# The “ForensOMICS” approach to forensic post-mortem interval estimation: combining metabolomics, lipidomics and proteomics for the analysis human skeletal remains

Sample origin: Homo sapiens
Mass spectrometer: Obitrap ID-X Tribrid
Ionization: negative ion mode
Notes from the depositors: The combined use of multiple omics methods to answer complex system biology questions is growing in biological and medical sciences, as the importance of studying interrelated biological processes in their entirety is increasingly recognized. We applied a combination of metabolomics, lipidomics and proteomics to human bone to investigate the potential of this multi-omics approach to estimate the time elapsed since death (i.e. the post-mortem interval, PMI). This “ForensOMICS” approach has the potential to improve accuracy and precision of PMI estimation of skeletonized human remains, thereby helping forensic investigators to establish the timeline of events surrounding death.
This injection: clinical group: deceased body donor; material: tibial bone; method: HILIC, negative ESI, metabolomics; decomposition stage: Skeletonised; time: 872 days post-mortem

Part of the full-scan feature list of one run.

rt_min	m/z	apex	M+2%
2.46	452.276	2.7e5	-
2.46	629.452	2.6e5	-
2.46	455.336	2.4e5	-
2.46	497.346	1.9e5	-
2.46	506.383	1.8e5	-
2.46	505.210	1.8e5	-
2.46	596.452	1.7e5	-
2.46	622.436	1.6e5	-
2.46	441.357	1.6e5	-
2.46	511.174	1.5e5	-
2.46	663.500	1.4e5	-
2.46	562.414	1.4e5	-
2.46	740.621	1.0e5	-
2.46	533.382	8.6e4	-
2.46	461.325	8.5e4	-
2.46	802.545	7.4e4	-
2.46	569.439	6.5e4	-
2.47	670.576	2.7e5	-
2.47	433.189	2.3e5	-
2.47	534.414	1.7e5	-
2.47	420.346	1.4e5	-
2.47	711.555	1.3e5	-
2.47	590.362	1.0e5	-
2.47	511.363	1.0e5	-
2.47	510.414	1.0e5	-
2.47	697.442	1.0e5	-
2.47	550.413	9.9e4	-
2.47	572.466	9.1e4	-
2.47	477.156	9.0e4	-
2.47	569.163	8.7e4	-
2.47	519.328	8.7e4	-
2.47	534.379	7.4e4	-
2.47	694.559	7.3e4	-
2.47	619.418	5.6e4	-
2.48	481.388	2.9e5	-
2.48	555.424	2.6e5	-
2.48	381.275	1.7e5	-
2.48	523.362	1.6e5	-
2.48	649.428	1.4e5	-
2.48	489.357	1.2e5	-
2.48	739.589	1.2e5	-
2.48	562.445	7.8e4	-
2.48	450.330	7.0e4	-
2.48	598.410	5.6e4	-
2.49	674.461	3.3e5	-
2.49	585.490	2.8e5	-
2.49	448.342	2.6e5	-
2.49	443.336	2.4e5	-
2.49	398.289	2.2e5	-
2.49	514.298	2.2e5	-
2.49	562.248	2.2e5	-
2.49	478.388	1.8e5	-
2.49	630.472	1.7e5	-
2.49	410.362	1.7e5	-
2.49	423.321	1.7e5	-
2.49	377.243	1.2e5	-
2.49	541.318	1.1e5	-
2.49	615.428	1.1e5	-
2.49	389.304	1.0e5	-
2.49	372.115	9.1e4	-
2.49	490.388	9.0e4	-
2.49	576.427	8.8e4	-
2.49	694.494	8.5e4	-
2.49	428.282	7.9e4	-
2.49	494.420	7.7e4	-
2.49	369.274	7.6e4	-
2.49	453.320	7.2e4	-
2.49	406.306	6.2e4	-
2.50	464.373	2.8e5	-
2.50	569.334	2.8e5	-
2.50	422.326	9.9e4	-
2.50	437.338	9.8e4	-
2.50	869.686	8.2e4	-
2.50	593.402	7.6e4	-
2.51	561.414	2.8e5	-
2.51	641.462	2.1e5	-
2.51	775.608	1.7e5	-
2.51	523.399	1.5e5	-
2.51	475.155	8.2e4	-
2.51	598.438	6.1e4	-
2.52	616.350	3.4e5	-
2.52	661.464	3.1e5	-
2.52	478.292	2.0e5	-
2.52	693.492	1.5e5	-
2.52	713.573	1.2e5	-
2.52	474.320	8.5e4	-
2.52	401.325	8.5e4	-
2.52	935.689	8.0e4	-
2.52	383.305	7.8e4	-
2.52	607.535	7.3e4	-
2.52	643.495	5.7e4	-
2.53	620.451	3.0e5	-
2.53	583.471	2.9e5	-
2.53	453.376	2.2e5	-
2.53	375.255	1.2e5	-
2.53	434.362	1.1e5	-
2.53	645.435	1.1e5	-
2.53	550.446	1.0e5	-
2.53	644.450	9.0e4	-
2.53	733.561	8.7e4	-
2.53	660.398	8.7e4	-
2.53	656.509	8.0e4	-
2.53	743.430	6.8e4	-
2.54	771.615	3.2e5	-
2.54	701.483	2.0e5	-
2.54	650.498	2.0e5	-
2.54	438.357	1.9e5	-
2.54	646.467	1.7e5	-
2.54	636.446	1.4e5	-
2.54	776.609	1.4e5	-
2.54	691.477	1.3e5	-
2.54	473.346	1.0e5	-
2.54	672.482	8.1e4	-
2.54	683.419	7.6e4	-
2.54	508.332	7.1e4	-
2.54	729.451	6.9e4	-
2.54	463.377	6.8e4	-
2.54	436.749	6.4e4	-
2.55	524.334	3.2e5	-
2.55	700.480	2.6e5	-
2.55	452.921	2.3e5	-
2.55	455.248	1.9e5	-
2.55	847.460	1.6e5	-
2.55	412.305	1.3e5	-
2.55	520.908	1.3e5	-
2.55	395.255	1.2e5	-
2.55	395.290	1.2e5	-
2.55	459.294	1.1e5	-
2.55	699.441	7.8e4	-
2.55	422.289	7.5e4	-
2.56	691.534	2.5e5	-
2.56	588.431	2.2e5	-
2.56	495.367	2.1e5	-
2.56	705.541	1.7e5	-
2.56	618.477	1.6e5	-
2.56	416.315	1.5e5	-
2.56	597.435	1.4e5	-
2.56	845.460	1.4e5	-
2.56	525.377	1.3e5	-
2.56	765.605	1.3e5	-
2.56	501.319	1.3e5	-
2.56	649.436	1.1e5	-
2.56	690.529	1.0e5	-
2.56	689.514	8.4e4	-
2.56	359.261	8.1e4	-
2.57	391.320	1.6e5	-
2.57	661.397	7.9e4	-
2.58	588.264	2.7e5	-
2.58	507.329	2.3e5	-
2.58	507.367	2.0e5	-
2.58	492.277	1.8e5	-
2.58	409.189	1.8e5	-
2.58	683.545	1.7e5	-
2.58	662.466	1.6e5	-
2.58	422.111	1.4e5	-
2.58	378.917	1.4e5	-
2.58	477.357	1.4e5	-
2.58	650.607	1.3e5	-
2.58	556.427	1.2e5	-
2.58	844.460	1.2e5	-
2.58	631.418	1.2e5	-
2.58	663.446	1.2e5	-
2.58	766.610	1.1e5	-
2.58	545.164	1.1e5	-
2.58	585.414	1.1e5	-
2.58	483.193	9.7e4	-
2.58	693.456	9.7e4	-
2.58	708.574	9.6e4	-
2.58	403.320	9.2e4	-
2.58	848.464	9.2e4	-
2.58	849.463	8.5e4	-
2.58	574.411	8.1e4	-
2.58	427.162	6.4e4	-
2.58	598.467	6.0e4	-
2.58	577.479	5.6e4	-
2.58	571.338	5.6e4	-
2.58	528.290	5.5e4	-
2.59	449.325	3.1e5	-
2.59	725.591	3.1e5	-
2.59	367.320	3.0e5	-
2.59	429.357	2.9e5	-
2.59	667.477	2.9e5	-
2.59	639.501	2.8e5	-
2.59	415.206	2.7e5	-
2.59	430.331	2.0e5	-
2.59	504.404	1.8e5	-
2.59	356.279	1.6e5	-
2.59	846.461	1.5e5	-
2.59	574.482	1.5e5	-
2.59	397.087	1.3e5	-
2.59	632.487	1.3e5	-
2.59	453.332	1.2e5	-
2.59	578.369	1.2e5	-
2.59	665.517	1.1e5	-
2.59	673.389	1.1e5	-
2.59	457.351	1.0e5	-
2.59	477.176	1.0e5	-
2.59	521.383	1.0e5	-
2.59	424.350	8.8e4	-
2.59	594.400	8.8e4	-
2.59	613.150	8.4e4	-
2.59	841.461	7.7e4	-
2.59	546.418	7.6e4	-
2.59	619.417	7.5e4	-
2.59	778.545	7.1e4	-
2.59	418.295	7.1e4	-
2.60	369.299	2.7e5	-
2.60	549.414	2.1e5	-
2.60	569.476	1.4e5	-
2.60	578.406	1.3e5	-
2.60	398.130	1.3e5	-
2.60	642.394	1.1e5	-
2.60	692.477	9.2e4	-
2.60	656.458	8.0e4	-
2.60	446.904	7.3e4	-
2.60	764.574	6.4e4	-
2.60	532.398	5.8e4	-
2.60	906.706	5.7e4	-
2.60	356.182	5.6e4	-
2.61	355.284	2.2e5	-
2.61	355.263	2.0e5	-
2.61	634.503	1.7e5	-
2.61	689.461	1.4e5	-
2.61	456.346	1.2e5	-
2.61	722.556	1.2e5	-
2.61	683.456	1.2e5	-
2.61	693.541	1.1e5	-
2.61	642.467	9.6e4	-
2.61	686.462	8.8e4	-
2.61	735.538	7.9e4	-
2.61	707.558	7.7e4	-
2.61	484.335	5.2e4	-
2.62	695.507	1.4e5	-
2.62	525.414	1.4e5	-
2.62	370.294	1.0e5	-
2.62	444.310	6.4e4	-
2.62	398.304	5.5e4	-
2.63	651.481	2.9e5	-
2.63	439.377	2.8e5	-
2.63	648.482	2.0e5	-
2.63	795.615	1.8e5	-
2.63	581.138	1.7e5	-
2.63	466.388	1.7e5	-
2.63	619.491	1.4e5	-
2.63	668.480	1.2e5	-
2.63	600.425	1.1e5	-
2.63	416.300	1.0e5	-
2.63	452.409	1.0e5	-
2.63	449.361	9.5e4	-
2.63	724.571	9.0e4	-
2.63	398.325	7.3e4	-
2.63	869.687	6.7e4	-
2.63	399.346	6.4e4	-
2.63	450.289	4.9e4	-
2.63	686.497	4.6e4	-
2.64	692.541	2.0e5	-
2.64	420.277	1.4e5	-
2.64	553.464	1.3e5	-
2.64	653.495	1.3e5	-
2.64	685.458	1.3e5	-
2.64	499.326	1.2e5	-
2.64	417.335	1.2e5	-
2.64	531.328	1.0e5	-
2.64	515.372	1.0e5	-
2.64	462.297	9.9e4	-
2.64	369.336	8.6e4	-
2.64	704.544	8.0e4	-
2.64	503.372	7.5e4	-
2.64	380.290	6.9e4	-
2.64	662.500	6.7e4	-
2.64	397.294	6.2e4	-
2.65	386.289	3.0e5	-
2.65	727.589	2.8e5	-
2.65	552.365	2.7e5	-
2.65	362.245	1.7e5	-
2.65	463.302	1.5e5	-
2.65	710.558	8.3e4	-
2.65	740.544	8.2e4	-
2.65	648.392	7.3e4	-
2.65	547.471	7.1e4	-
2.65	586.417	5.1e4	-
2.66	382.294	3.4e5	-
2.66	476.303	2.8e5	-
2.66	451.325	2.8e5	-
2.66	427.341	2.5e5	-
2.66	389.158	2.2e5	-
2.66	387.161	2.0e5	-
2.66	580.365	1.5e5	-
2.66	678.529	1.4e5	-
2.66	566.406	1.2e5	-
2.66	460.308	9.7e4	-
2.66	749.555	9.5e4	-
2.66	389.264	6.5e4	-
2.67	518.420	1.2e5	-
2.67	608.416	9.7e4	-
2.67	589.491	9.5e4	-
2.67	646.504	8.5e4	-
2.67	376.261	8.2e4	-
2.67	450.357	8.1e4	-
2.67	506.419	7.1e4	-
2.67	778.583	4.8e4	-
2.68	573.390	3.4e5	17
2.68	599.406	1.4e5	-
2.68	389.245	1.4e5	-
2.68	466.275	1.2e5	-
2.68	428.299	5.8e4	-
2.68	469.127	4.9e4	-
2.69	643.432	2.4e5	-
2.69	405.172	2.2e5	-
2.69	600.410	2.1e5	-
2.69	656.509	1.4e5	-
2.69	751.607	1.0e5	-
2.69	442.282	9.2e4	-
2.69	672.462	9.0e4	-
2.69	871.702	8.8e4	-
2.69	731.437	8.0e4	-
2.69	411.268	7.6e4	-
2.69	917.670	7.3e4	-
2.69	614.491	7.0e4	-
2.69	441.296	6.8e4	-
2.69	797.626	6.3e4	-
2.69	641.417	5.4e4	-
2.69	581.369	5.2e4	-
2.70	446.293	3.3e5	-
2.70	477.341	2.8e5	-
2.70	670.451	1.9e5	-
2.70	508.348	1.8e5	-
2.70	463.283	1.7e5	-
2.70	436.264	1.4e5	36
2.70	807.152	1.1e5	-
2.70	493.294	1.1e5	-
2.70	808.153	9.5e4	-
2.70	617.416	8.4e4	-
2.70	448.378	5.8e4	-
2.70	468.316	5.7e4	-
2.70	1067.014	5.5e4	-
2.70	642.375	5.2e4	-
2.70	369.084	4.6e4	-
2.71	809.151	8.1e4	-
2.71	675.387	5.6e4	-
2.71	743.430	5.3e4	-
2.72	490.297	1.2e5	-
2.72	395.264	8.9e4	-
2.72	641.508	8.6e4	-
2.72	731.155	8.4e4	-
2.72	373.235	6.6e4	-
2.73	478.344	9.6e4	-
2.73	671.453	8.7e4	-
2.73	416.282	8.2e4	-
2.73	618.447	7.2e4	-
2.73	469.301	7.2e4	-
2.73	399.321	7.1e4	-
2.73	608.423	6.8e4	-
2.73	560.269	6.2e4	-
2.73	699.410	6.0e4	-
2.73	651.432	6.0e4	-
2.73	694.452	5.4e4	-
2.74	725.427	1.6e5	-
2.75	768.469	1.2e5	-
2.75	572.436	9.8e4	-
2.75	751.441	9.7e4	-
2.75	645.443	8.5e4	-
2.75	752.446	8.5e4	-
2.75	691.387	6.0e4	-
2.75	988.986	5.9e4	-
2.76	431.188	2.8e5	-
2.76	652.441	2.2e5	-
2.76	442.327	1.9e5	-
2.76	626.425	1.7e5	-
2.76	650.423	1.7e5	-
2.76	685.395	5.6e4	-
2.77	575.406	2.6e5	-
2.77	415.308	2.2e5	-
2.77	481.329	2.2e5	-
2.77	625.422	2.1e5	-
2.77	439.282	1.3e5	-
2.77	413.337	9.0e4	-
2.78	641.374	1.3e5	-
2.78	416.314	1.3e5	-
2.78	611.430	1.0e5	-
2.78	423.321	7.2e4	-
2.78	1105.881	6.9e4	-
2.78	443.373	6.4e4	-
2.78	994.592	4.9e4	-
2.78	383.315	3.3e5	-
2.78	777.623	3.3e5	-
2.78	1174.934	2.7e5	-
2.78	475.341	2.6e5	-
2.78	785.630	2.4e5	-
2.78	1019.811	2.0e5	-
2.78	374.289	1.9e5	-
2.78	421.283	1.9e5	-
2.78	797.575	1.8e5	-
2.78	1161.940	1.7e5	-
2.78	411.321	1.6e5	-
2.78	975.783	1.6e5	-
2.78	405.336	1.6e5	-
2.78	420.321	1.6e5	-
2.78	494.391	1.4e5	-
2.78	735.576	1.4e5	-
